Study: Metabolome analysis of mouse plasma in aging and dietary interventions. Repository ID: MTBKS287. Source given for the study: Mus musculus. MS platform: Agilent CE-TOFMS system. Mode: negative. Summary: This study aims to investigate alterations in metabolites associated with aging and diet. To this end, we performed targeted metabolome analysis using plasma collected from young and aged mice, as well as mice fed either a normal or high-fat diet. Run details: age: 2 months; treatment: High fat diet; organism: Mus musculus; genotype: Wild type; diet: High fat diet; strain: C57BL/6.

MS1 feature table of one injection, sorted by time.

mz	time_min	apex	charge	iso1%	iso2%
194.988	14.57	1.8e3	-	-	-
152.064	14.57	1.7e3	-	-	-
666.025	14.57	1.5e3	-	-	-
60.355	14.59	5.1e3	-	-	-
61.409	14.59	1.9e3	-	-	-
106.025	14.59	1.7e3	-	-	-
120.287	14.60	5.3e3	-	-	-
58.914	14.61	4.2e3	-	-	-
58.607	14.61	3.9e3	-	-	-
60.854	14.62	2.7e3	-	-	-
61.769	14.62	1.5e3	-	-	-
60.166	14.63	7.1e3	-	-	-
60.482	14.63	4.1e3	-	-	-
61.646	14.63	1.7e3	-	-	-
58.883	14.64	4.3e3	-	-	-
60.654	14.64	3.3e3	-	-	-
61.865	14.64	1.4e3	-	-	-
77.996	14.65	3.9e3	-	-	-
60.148	14.67	7.3e3	-	-	-
61.090	14.69	3.1e3	-	-	-
682.023	14.69	2.0e3	-	-	-
92.314	14.70	3.2e3	-	-	-
118.502	14.70	1.8e3	-	-	-
120.850	14.71	2.8e3	-	-	-
89.024	14.71	2.7e3	-	-	-
144.991	14.71	2.0e3	-	-	-
155.005	14.71	1.8e3	-	-	-
92.191	14.73	4.4e3	-	-	-
61.431	14.73	1.9e3	-	-	-
118.857	14.73	1.8e3	-	-	-
120.421	14.74	4.6e3	-	-	-
92.369	14.74	2.6e3	-	-	-
92.447	14.75	2.1e3	-	-	-
194.984	14.75	2.0e3	-	-	-
60.908	14.76	2.7e3	-	-	-
92.133	14.77	9.8e3	-	-	-
59.846	14.77	9.3e3	-	-	-
121.567	14.77	1.8e3	-	-	-
77.022	14.77	1.4e3	-	-	-
118.040	14.79	1.9e3	-	-	-
60.645	14.80	3.3e3	-	-	-
187.006	14.81	3.2e3	-	-	-
61.094	14.81	3.2e3	-	-	-
89.024	14.82	2.4e3	-	-	-
61.509	14.82	1.8e3	-	-	-
121.367	14.83	2.0e3	-	-	-
294.982	14.84	1.7e3	-	-	-
92.582	14.85	1.6e3	-	-	-
103.009	14.85	1.6e3	-	-	-
118.844	14.86	1.7e3	-	-	-
119.917	14.88	7.1e3	-	-	-
60.184	14.88	6.9e3	-	-	-
60.401	14.88	4.7e3	-	-	-
118.413	14.88	1.9e3	-	-	-
152.059	14.88	1.8e3	-	-	-
61.418	14.88	1.8e3	-	-	-
150.048	14.88	1.6e3	-	-	-
59.787	14.89	1.0e4	-	-	-
118.147	14.90	2.0e3	-	-	-
123.989	14.90	1.9e3	-	-	-
61.213	14.91	2.3e3	-	-	-
124.035	14.91	2.0e3	-	-	-
121.740	14.91	1.5e3	-	-	-
60.582	14.92	3.5e3	-	-	-
94.991	14.93	1.7e3	-	-	-
121.650	14.93	1.5e3	-	-	-
60.117	14.94	8.7e3	-	-	-
120.173	14.94	7.4e3	-	-	-
121.214	14.94	2.4e3	-	-	-
121.413	14.94	1.9e3	-	-	-
118.539	14.95	1.8e3	-	-	-
92.133	14.98	1.1e4	-	-	-
92.191	14.98	4.6e3	-	-	-
134.047	14.98	2.5e3	-	-	-
61.263	14.98	2.1e3	-	-	-
103.040	15.00	7.7e3	-	-	-
61.363	15.00	1.9e3	-	-	-
119.782	15.01	9.6e3	-	-	-
91.036	15.01	2.1e3	-	-	-
118.426	15.01	2.0e3	-	-	-
60.713	15.02	3.3e3	-	-	-
120.676	15.02	3.1e3	-	-	-
120.824	15.02	2.7e3	-	-	-
121.175	15.02	2.4e3	-	-	-
60.320	15.03	5.1e3	-	-	-
58.589	15.03	3.5e3	-	-	-
134.043	15.03	2.6e3	-	-	-
61.427	15.03	1.9e3	-	-	-
144.991	15.03	1.7e3	-	-	-
92.229	15.04	4.1e3	-	-	-
137.047	15.04	2.1e3	-	-	-
118.135	15.04	2.0e3	-	-	-
118.933	15.04	1.8e3	-	-	-
150.043	15.04	1.5e3	-	-	-
121.355	15.05	1.9e3	-	-	-
60.093	15.06	1.0e4	-	-	-
61.920	15.08	1.4e3	-	-	-
123.993	15.09	2.0e3	-	-	-
61.774	15.09	1.5e3	-	-	-
60.184	15.10	6.6e3	-	-	-
58.602	15.10	3.6e3	-	-	-
118.413	15.10	1.9e3	-	-	-
60.166	15.11	7.0e3	-	-	-
58.937	15.11	4.4e3	-	-	-
58.972	15.11	4.2e3	-	-	-
118.964	15.11	1.7e3	-	-	-
61.948	15.11	1.4e3	-	-	-
119.988	15.12	6.3e3	-	-	-
120.357	15.12	4.7e3	-	-	-
120.945	15.12	2.5e3	-	-	-
124.035	15.12	1.8e3	-	-	-
60.130	15.14	8.7e3	-	-	-
61.650	15.14	1.6e3	-	-	-
121.599	15.15	1.7e3	-	-	-
121.695	15.15	1.6e3	-	-	-
61.090	15.16	3.3e3	-	-	-
194.989	15.16	2.2e3	-	-	-
121.535	15.16	1.7e3	-	-	-
123.990	15.16	1.7e3	-	-	-
77.996	15.19	3.6e3	-	-	-
61.710	15.19	1.6e3	-	-	-
118.895	15.19	1.6e3	-	-	-
150.048	15.19	1.5e3	-	-	-
60.202	15.20	6.8e3	-	-	-
92.302	15.20	3.4e3	-	-	-
61.112	15.20	2.6e3	-	-	-
62.027	15.20	2.5e3	-	-	-
116.037	15.20	1.9e3	-	-	-
61.477	15.20	1.7e3	-	-	-
61.609	15.20	1.6e3	-	-	-
120.920	15.21	2.5e3	-	-	-
118.590	15.21	1.9e3	-	-	-
129.053	15.22	5.9e3	-	-	-
58.834	15.22	4.2e3	-	-	-
62.062	15.22	1.5e3	-	-	-
60.148	15.23	7.4e3	-	-	-
60.699	15.23	3.2e3	-	-	-
128.036	15.25	9.6e3	-	-	-
120.632	15.25	3.4e3	-	-	-
58.798	15.26	4.1e3	-	-	-
60.184	15.28	6.6e3	-	-	-
61.545	15.28	1.7e3	-	-	-
207.085	15.29	3.9e3	-	-	-
92.313	15.29	3.3e3	-	-	-
106.021	15.29	1.9e3	-	-	-
61.600	15.29	1.7e3	-	-	-
92.147	15.30	1.0e4	-	-	-
121.240	15.30	2.2e3	-	-	-
121.688	15.30	1.6e3	-	-	-
124.035	15.31	1.9e3	-	-	-
121.381	15.31	1.9e3	-	-	-
61.573	15.31	1.6e3	-	-	-
106.025	15.31	1.6e3	-	-	-
123.989	15.32	1.5e3	-	-	-
131.036	15.32	1.5e3	-	-	-
60.740	15.34	3.1e3	-	-	-
212.001	15.35	1.6e3	-	-	-
120.173	15.36	7.3e3	-	-	-
118.236	15.36	2.1e3	-	-	-
92.649	15.36	1.5e3	-	-	-
58.570	15.39	3.2e3	-	-	-
62.026	15.39	2.5e3	-	-	-
121.868	15.39	1.4e3	-	-	-
92.133	15.40	1.1e4	-	-	-
120.332	15.40	5.0e3	-	-	-
123.993	15.40	1.8e3	-	-	-
121.573	15.40	1.7e3	-	-	-
121.637	15.40	1.7e3	-	-	-
66.000	15.40	1.6e3	-	-	-
152.064	15.41	1.8e3	-	-	-
92.162	15.42	5.5e3	-	-	-
61.838	15.42	1.5e3	-	-	-
118.603	15.43	1.8e3	-	-	-
118.185	15.44	1.9e3	-	-	-
61.445	15.44	1.8e3	-	-	-
121.791	15.44	1.5e3	-	-	-
118.154	15.45	2.0e3	-	-	-
60.229	15.47	6.0e3	-	-	-
120.645	15.47	3.4e3	-	-	-
60.347	15.48	4.9e3	-	-	-
58.914	15.48	4.0e3	-	-	-
58.767	15.49	4.3e3	-	-	-
120.677	15.50	3.2e3	-	-	-
89.028	15.50	1.9e3	-	-	-
61.842	15.50	1.4e3	-	-	-
92.515	15.51	1.9e3	-	-	-
61.545	15.51	1.8e3	-	-	-
118.971	15.51	1.8e3	-	-	-
118.933	15.51	1.8e3	-	-	-
120.203	15.52	7.4e3	-	-	-
121.663	15.52	1.6e3	-	-	-
92.147	15.53	1.0e4	-	-	-
118.540	15.53	1.9e3	-	-	-
119.981	15.54	6.4e3	-	-	-
150.048	15.54	1.6e3	-	-	-
106.021	15.54	1.5e3	-	-	-
121.753	15.54	1.4e3	-	-	-
60.459	15.55	4.2e3	-	-	-
122.037	15.57	2.6e3	-	-	-
120.600	15.58	3.7e3	-	-	-
